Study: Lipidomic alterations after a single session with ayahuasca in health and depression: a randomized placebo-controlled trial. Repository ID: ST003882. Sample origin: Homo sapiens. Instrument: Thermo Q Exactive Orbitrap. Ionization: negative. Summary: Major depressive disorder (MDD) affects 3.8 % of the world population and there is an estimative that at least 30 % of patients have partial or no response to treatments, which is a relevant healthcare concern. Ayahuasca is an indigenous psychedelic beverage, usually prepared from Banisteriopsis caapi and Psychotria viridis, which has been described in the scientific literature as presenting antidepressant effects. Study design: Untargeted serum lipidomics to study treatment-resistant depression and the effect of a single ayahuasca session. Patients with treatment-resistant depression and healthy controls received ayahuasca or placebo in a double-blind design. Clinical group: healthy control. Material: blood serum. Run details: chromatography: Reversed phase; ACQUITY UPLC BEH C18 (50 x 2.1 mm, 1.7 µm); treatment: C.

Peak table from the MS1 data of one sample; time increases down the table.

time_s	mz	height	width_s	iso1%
22	629.746	1.3e5	19	-
22	492.848	1.2e5	17	-
22	331.176	9.3e4	30	-
22	522.841	2.3e5	17	-
22	450.843	1.2e5	21	-
22	432.988	8.9e4	25	-
22	470.828	8.8e4	29	-
22	259.155	8.5e4	12	-
22	257.052	7.7e4	26	-
22	388.879	7.0e4	13	-
22	313.129	6.6e4	11	-
23	236.953	2.5e5	22	-
23	172.950	1.0e5	26	-
23	183.005	6.1e4	11	-
24	628.746	2.8e5	22	-
24	550.769	2.7e5	23	-
24	509.812	2.3e5	20	-
24	504.831	1.0e5	17	-
24	490.801	8.9e4	20	-
24	513.838	6.8e4	20	-
24	415.234	5.8e4	18	-
24	414.871	2.9e5	18	21
24	572.805	1.8e5	30	-
24	491.851	7.3e4	8	-
24	225.150	6.2e4	10	-
25	688.713	1.1e5	25	-
25	472.843	5.9e4	12	-
25	128.035	5.8e4	13	-
26	406.936	2.2e5	21	-
26	568.828	9.7e4	12	-
26	690.710	6.3e4	10	-
26	300.263	6.2e4	9	-
27	393.904	3.1e5	18	-
27	512.839	1.6e5	33	-
27	315.935	1.1e5	19	-
27	240.059	8.1e4	18	-
27	632.772	6.7e4	18	-
27	210.939	6.0e4	10	-
28	547.863	2.5e5	14	-
28	490.851	2.2e5	16	-
28	172.966	1.1e5	39	-
28	766.690	9.9e4	18	-
28	552.766	9.1e4	20	-
28	378.940	8.1e4	13	-
28	371.171	7.4e4	20	-
28	116.934	6.7e4	5	-
28	249.149	6.1e4	21	-
29	125.900	1.8e5	9	-
29	494.828	1.1e5	30	-
29	436.858	1.0e5	30	-
29	310.956	7.0e4	34	-
29	625.840	6.2e4	12	-
30	376.944	1.3e5	15	-
30	550.860	1.1e5	20	-
30	610.790	9.9e4	24	-
30	537.347	9.5e4	6	-
30	394.863	8.1e4	23	-
30	296.920	7.5e4	15	-
30	113.024	7.3e4	10	-
30	689.713	6.1e4	13	-
30	375.894	2.0e5	23	-
30	451.875	1.9e5	13	-
30	433.955	1.4e5	17	-
30	546.259	1.2e5	16	-
30	630.744	1.2e5	27	-
30	196.902	8.1e4	3	-
30	452.072	7.5e4	22	-
30	489.248	7.0e4	7	-
30	290.169	6.3e4	9	-
31	188.898	1.5e5	18	-
31	435.861	1.4e5	31	-
31	471.882	1.2e5	17	-
31	356.977	1.2e5	17	-
31	452.873	1.1e5	17	-
31	230.935	1.1e5	14	-
31	529.852	9.6e4	12	-
31	394.904	7.7e4	10	-
31	189.077	6.5e4	12	-
32	470.885	1.5e5	17	-
32	125.900	1.3e5	5	-
32	458.010	1.1e5	14	-
32	298.966	6.6e4	28	-
33	172.950	1.1e5	39	-
33	345.155	7.5e4	48	-
33	190.895	1.4e5	13	-
33	141.011	1.2e5	9	-
33	374.992	7.6e4	10	-
33	273.098	6.2e4	5	-
34	381.033	1.2e5	18	-
35	307.993	3.0e5	18	-
35	332.884	9.8e4	16	-
35	382.030	8.8e4	14	-
35	385.971	1.5e5	16	-
35	543.284	7.7e4	7	-
37	130.992	1.9e5	13	-
37	314.873	7.2e4	18	-
37	392.851	6.3e4	12	-
38	278.001	3.5e5	16	-
38	469.284	2.8e5	15	-
38	141.011	1.5e5	6	-
38	376.891	9.7e4	14	-
38	153.039	5.9e4	7	-
40	654.808	1.1e5	23	-
40	534.820	8.0e4	18	-
41	224.062	1.0e5	4	-
41	203.023	6.8e4	26	-
41	209.969	3.6e5	12	-
41	125.900	1.2e5	12	-
41	147.963	7.5e4	9	-
41	297.008	7.0e4	12	-
42	148.970	1.3e5	7	-
42	396.877	8.3e4	13	-
42	478.934	6.9e4	6	-
43	300.912	6.2e4	13	-
43	397.931	5.9e4	4	-
44	170.985	1.5e5	3	-
44	140.913	1.2e5	15	-
44	230.917	1.2e5	5	-
44	192.947	1.2e5	4	-
45	188.986	3.7e5	4	-
45	212.002	3.2e5	4	-
45	256.920	2.3e5	4	-
45	130.957	2.3e5	4	-
45	203.002	2.0e5	4	-
45	412.874	1.7e5	5	-
45	336.893	1.7e5	3	-
45	136.863	1.6e5	3	-
45	268.801	1.6e5	3	-
45	260.873	1.5e5	4	-
45	169.834	1.5e5	3	-
45	140.986	1.4e5	4	-
45	198.976	1.2e5	6	-
45	132.954	1.2e5	3	-
45	115.004	1.2e5	5	-
45	372.886	1.1e5	5	-
45	368.883	1.1e5	4	-
45	165.005	1.1e5	6	-
45	259.028	9.9e4	3	-
45	258.916	9.5e4	10	-
45	144.962	8.7e4	3	-
45	301.129	8.5e4	13	-
45	283.155	8.1e4	13	-
45	279.918	7.7e4	4	-
45	387.202	7.2e4	5	-
45	255.124	6.4e4	52	-
46	134.865	3.8e5	4	-
46	290.906	3.7e5	4	-
46	141.011	3.5e5	8	-
46	176.901	3.0e5	4	-
46	131.035	2.5e5	5	-
46	234.859	2.4e5	4	-
46	192.959	2.4e5	4	-
46	188.035	1.8e5	5	-
46	173.082	1.8e5	6	-
46	520.843	1.8e5	4	-
46	508.813	1.7e5	5	-
46	216.910	1.6e5	3	-
46	167.837	1.6e5	3	-
46	236.856	1.5e5	3	-
46	269.901	1.4e5	4	-
46	296.999	1.3e5	3	-
46	383.153	1.3e5	4	-
46	178.898	1.3e5	3	-
46	168.024	1.2e5	4	-
46	125.900	1.2e5	10	-
46	519.240	1.2e5	4	-
46	245.103	1.2e5	5	-
46	244.908	1.2e5	4	-
46	413.201	1.1e5	4	-
46	255.088	1.1e5	4	-
46	290.884	1.1e5	7	-
46	246.905	9.8e4	3	-
46	153.019	9.0e4	4	-
46	427.050	8.2e4	5	-
46	203.056	7.6e4	7	-
46	312.920	7.0e4	5	-
46	189.077	6.7e4	7	-
46	143.035	6.2e4	5	-
46	341.160	6.0e4	9	-
46	194.928	5.9e4	3	-
47	271.985	3.8e5	6	-
47	424.856	3.1e5	5	-
47	282.948	2.7e5	8	-
47	117.019	2.1e5	5	-
47	220.941	1.8e5	3	-
47	426.853	1.8e5	5	-
47	448.846	1.7e5	4	-
47	173.045	1.6e5	4	-
47	350.850	1.4e5	7	-
47	243.160	1.4e5	7	-
47	258.904	1.1e5	4	-
47	281.974	1.1e5	4	-
47	202.997	1.0e5	5	-
47	227.092	1.0e5	8	-
47	628.746	8.7e4	4	-
47	362.982	8.2e4	10	-
47	310.838	7.1e4	4	-
47	390.843	6.8e4	5	-
47	150.989	6.5e4	16	-
47	197.118	6.3e4	15	-
47	128.035	1.5e5	5	-
47	452.136	1.5e5	4	-
47	274.897	9.7e4	7	-
47	364.951	9.2e4	8	-
47	415.234	6.8e4	24	-
47	193.087	6.4e4	15	-
48	397.206	1.9e5	4	-
48	137.025	1.0e5	9	-
48	451.177	8.3e4	4	-
48	213.013	8.3e4	4	-
48	225.113	8.3e4	7	-
48	181.051	7.1e4	5	-
48	337.965	6.9e4	16	-
48	153.092	6.2e4	18	-
48	172.106	6.2e4	16	-
49	185.082	2.9e5	8	-
49	315.145	1.7e5	5	-
49	144.027	1.5e5	3	-
49	454.152	1.3e5	4	-
49	345.015	8.3e4	27	-
49	211.098	8.1e4	10	-
49	395.189	7.8e4	3	-
49	267.124	7.7e4	5	-
49	227.053	7.3e4	5	-
49	140.973	1.9e5	9	-
49	131.071	1.5e5	10	-
49	203.093	7.6e4	27	-
49	172.965	7.4e4	7	-
49	257.176	7.3e4	3	-
49	415.197	6.7e4	7	-
50	116.080	7.1e4	20	-
50	175.954	7.0e4	29	-
50	498.930	6.8e4	4	-
51	224.023	2.2e5	34	-
51	125.043	1.1e5	83	-
51	142.910	9.4e4	22	-
51	186.114	9.1e4	38	-
51	163.076	8.9e4	17	-
51	284.991	8.1e4	32	-
51	137.036	6.7e4	7	-
51	452.072	6.3e4	16	-
51	141.000	6.2e4	4	-
51	214.833	5.9e4	7	-
52	309.171	1.7e5	4	-
52	146.960	1.3e5	18	-
52	440.949	1.3e5	23	-
52	254.907	1.1e5	13	-
52	145.087	1.1e5	41	-
52	447.134	8.0e4	4	-
52	270.926	7.0e4	5	-
52	311.140	6.7e4	5	-
52	269.131	3.4e5	4	17
52	242.176	3.1e5	5	-
52	375.179	2.5e5	4	-
52	236.105	2.2e5	4	-
52	478.934	2.0e5	34	-
52	221.155	1.6e5	5	-
52	449.150	1.6e5	4	-
52	181.009	1.3e5	26	-
52	378.153	1.0e5	3	-
52	327.001	8.2e4	27	-
52	456.843	7.5e4	47	-
52	315.181	6.3e4	14	-
52	225.024	6.1e4	13	-
52	241.057	6.0e4	40	-
52	358.892	5.9e4	10	-
53	144.028	1.8e5	22	-
53	416.884	7.2e4	7	-
53	220.147	7.2e4	4	-
53	141.029	6.7e4	7	-
53	137.061	6.0e4	10	-
54	239.129	2.0e5	7	-
54	174.002	1.8e5	10	-
54	297.008	1.4e5	24	-
54	125.900	1.2e5	13	-
54	246.994	9.8e4	41	-
54	195.139	7.2e4	14	-
55	496.890	1.5e5	30	-
55	500.916	1.3e5	22	-
55	172.966	9.7e4	11	-
55	146.983	7.0e4	9	-
55	255.160	6.0e4	7	-
55	556.857	1.5e5	23	35
55	404.105	1.4e5	4	-
55	341.109	1.3e5	5	-
55	151.026	1.2e5	4	-
55	415.887	1.1e5	27	-
55	377.085	1.0e5	5	-
55	436.858	8.6e4	62	-
55	262.990	7.9e4	9	-
55	616.823	7.4e4	14	-
55	257.052	6.5e4	26	-
55	337.236	6.5e4	22	-
55	475.853	6.3e4	12	-
55	516.810	6.3e4	10	-
55	256.965	5.8e4	22	-
55	230.917	5.8e4	7	-
56	401.130	1.2e5	4	-
56	116.929	6.6e4	15	-
56	382.915	5.8e4	15	-
57	239.077	2.2e5	5	-
57	171.027	2.2e5	10	-
57	279.039	1.2e5	7	-
57	243.062	1.2e5	4	-
57	306.058	1.1e5	5	-
57	321.081	9.0e4	4	-
57	287.045	7.6e4	33	-
57	125.024	5.9e4	5	-
58	161.046	3.8e5	6	-
58	113.025	2.2e5	5	-
58	119.035	2.1e5	5	-
58	143.035	1.9e5	5	-
58	101.024	1.8e5	4	-
58	199.038	1.3e5	4	-
58	163.061	7.0e4	7	-
58	327.254	5.9e4	10	-
58	358.945	3.0e5	30	-
58	223.082	2.2e5	5	-
58	418.967	1.9e5	33	-
58	469.029	1.5e5	18	-
58	373.011	1.3e5	13	-
58	124.007	1.3e5	4	-
58	463.012	9.5e4	14	-
58	388.029	8.5e4	26	-
58	333.156	6.2e4	13	-
59	265.148	2.9e5	10	-
59	291.008	2.1e5	27	-
59	474.908	1.0e5	25	-
59	195.087	8.1e4	3	-
59	239.096	6.9e4	49	-
59	431.228	6.4e4	19	-
59	202.026	6.2e4	6	-
60	381.009	3.1e5	23	-
60	140.972	2.2e5	20	-
60	306.027	2.0e5	31	-
60	135.031	1.6e5	4	-
60	277.181	1.0e5	4	-
60	433.208	8.9e4	6	-
60	416.884	7.3e4	24	-
60	249.150	7.2e4	24	-
60	141.028	6.9e4	10	-
60	116.935	6.3e4	24	-
60	578.893	5.8e4	13	-
61	217.048	1.9e5	5	-
61	181.072	1.7e5	7	-
61	169.123	8.9e4	16	-
61	343.176	7.8e4	49	-
61	199.053	7.6e4	42	-
61	213.056	7.6e4	6	-
61	449.255	7.3e4	3	-
61	303.145	6.7e4	42	-
61	123.056	6.3e4	6	-
61	141.026	1.0e5	32	-
61	309.174	9.7e4	3	-
61	192.959	7.2e4	4	-
61	182.989	6.9e4	19	-
62	421.187	3.4e5	5	-
62	375.181	2.2e5	5	-
62	136.017	9.7e4	6	-
62	517.205	9.1e4	4	-
62	375.166	7.9e4	32	-
62	251.148	6.3e4	8	-
62	270.926	5.9e4	10	-
63	297.134	3.2e5	5	-
63	277.108	1.9e5	4	-
63	357.156	1.4e5	5	-
63	398.927	9.0e4	36	-
63	396.146	8.6e4	10	-
63	219.007	7.9e4	39	-
63	214.968	7.6e4	35	-
63	371.170	6.9e4	48	-
63	203.023	6.9e4	21	-
63	137.061	6.3e4	4	-
63	275.971	6.2e4	32	-
63	415.197	6.2e4	9	-
63	184.098	6.0e4	5	-
64	474.854	2.1e5	44	-
64	514.324	1.5e5	4	-
64	393.171	1.2e5	7	-
64	263.013	1.1e5	29	-
64	487.305	1.1e5	5	-
64	176.984	9.0e4	20	-
64	389.058	8.5e4	3	-
64	276.969	6.6e4	12	-
64	294.943	6.1e4	59	-
64	146.918	6.0e4	47	-
64	180.067	3.2e5	9	-
64	146.025	2.2e5	19	-
64	463.198	1.3e5	4	-
64	240.945	1.2e5	38	-
64	396.877	1.2e5	28	-
64	183.139	1.1e5	7	-
64	112.052	8.8e4	5	-
64	301.129	6.5e4	13	-
64	442.265	5.9e4	9	-
65	480.188	2.3e5	4	-
65	316.924	1.3e5	124	-
65	421.224	1.1e5	5	-
66	141.063	1.7e5	8	-
66	165.041	9.5e4	40	-
